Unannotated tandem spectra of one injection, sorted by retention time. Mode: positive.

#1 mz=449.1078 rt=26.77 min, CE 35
LARGE, above 25% of base peak:
303.112

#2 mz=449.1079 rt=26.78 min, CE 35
LARGE, above 25% of base peak:
303.117

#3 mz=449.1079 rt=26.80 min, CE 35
LARGE, above 25% of base peak:
303.081

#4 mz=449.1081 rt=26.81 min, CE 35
LARGE, above 25% of base peak:
303.078

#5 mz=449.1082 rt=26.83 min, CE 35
LARGE, above 25% of base peak:
303.040

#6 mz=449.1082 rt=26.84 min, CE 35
LARGE, above 25% of base peak:
303.054

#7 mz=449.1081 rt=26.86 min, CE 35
LARGE, above 25% of base peak:
303.113

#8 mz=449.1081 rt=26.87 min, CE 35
LARGE, above 25% of base peak:
303.057

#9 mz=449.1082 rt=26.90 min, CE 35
LARGE, above 25% of base peak:
303.115

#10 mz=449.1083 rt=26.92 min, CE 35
LARGE, above 25% of base peak:
303.117
SMALL, below 25%:
317.079

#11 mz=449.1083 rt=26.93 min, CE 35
LARGE, above 25% of base peak:
303.064; 317.110

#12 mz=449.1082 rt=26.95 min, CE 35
LARGE, above 25% of base peak:
303.047; 317.137

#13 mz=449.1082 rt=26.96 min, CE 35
LARGE, above 25% of base peak:
303.111; 317.083
SMALL, below 25%:
318.194

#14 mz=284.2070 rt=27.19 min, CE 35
LARGE, above 25% of base peak:
239.123
SMALL, below 25%:
240.089

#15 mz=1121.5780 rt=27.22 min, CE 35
LARGE, above 25% of base peak:
421.435; 439.314; 457.208; 597.358; 619.155; 765.106; 958.556; 975.278
SMALL, below 25%:
601.295; 614.986; 783.208; 957.369; 959.386; 1088.419

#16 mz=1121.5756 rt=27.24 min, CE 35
LARGE, above 25% of base peak:
421.477; 439.377; 457.385; 619.161; 765.054; 975.099
SMALL, below 25%:
456.743; 583.480; 601.292; 615.268; 632.865; 783.136; 794.892; 958.600

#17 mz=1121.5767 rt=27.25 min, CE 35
LARGE, above 25% of base peak:
421.354; 439.294; 457.377; 615.260; 619.209; 765.152; 795.089; 975.061
SMALL, below 25%:
475.018; 601.326; 603.082; 783.014; 956.886; 958.827

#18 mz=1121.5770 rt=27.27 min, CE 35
LARGE, above 25% of base peak:
421.406; 439.212; 457.295; 601.279; 602.991; 619.194; 632.899; 765.005; 782.722; 975.223
SMALL, below 25%:
475.230; 957.075; 958.297; 1089.506

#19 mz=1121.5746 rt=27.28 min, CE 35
LARGE, above 25% of base peak:
421.474; 439.378; 457.279; 619.326; 765.014; 957.241; 958.323; 959.454; 975.170
SMALL, below 25%:
601.214; 603.076; 615.161; 941.052; 1088.488

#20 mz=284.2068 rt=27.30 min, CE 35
LARGE, above 25% of base peak:
239.128
SMALL, below 25%:
240.206

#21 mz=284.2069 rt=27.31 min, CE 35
LARGE, above 25% of base peak:
239.154
SMALL, below 25%:
240.243

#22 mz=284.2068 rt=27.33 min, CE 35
LARGE, above 25% of base peak:
239.139
SMALL, below 25%:
240.128

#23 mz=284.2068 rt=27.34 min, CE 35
LARGE, above 25% of base peak:
239.097
SMALL, below 25%:
240.146

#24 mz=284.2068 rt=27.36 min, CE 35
LARGE, above 25% of base peak:
239.162
SMALL, below 25%:
240.149

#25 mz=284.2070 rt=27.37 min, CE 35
LARGE, above 25% of base peak:
239.150
SMALL, below 25%:
240.063

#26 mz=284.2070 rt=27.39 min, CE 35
LARGE, above 25% of base peak:
239.117
SMALL, below 25%:
240.193

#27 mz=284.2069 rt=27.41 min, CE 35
LARGE, above 25% of base peak:
239.123
SMALL, below 25%:
240.187

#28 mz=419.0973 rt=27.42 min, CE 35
LARGE, above 25% of base peak:
287.077
SMALL, below 25%:
288.131

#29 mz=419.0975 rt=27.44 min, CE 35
LARGE, above 25% of base peak:
287.118
SMALL, below 25%:
288.084

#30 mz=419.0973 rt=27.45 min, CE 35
LARGE, above 25% of base peak:
287.100
SMALL, below 25%:
288.131

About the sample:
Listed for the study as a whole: Lotus japonicus, blank sample
Acquired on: LTQ-FT (Thermo Fisher Scientific)
Run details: organism: Lotus japonicus; tissue: flower; ecotype: MG-20
Title: Lotus japonicus flower metabolite analysis
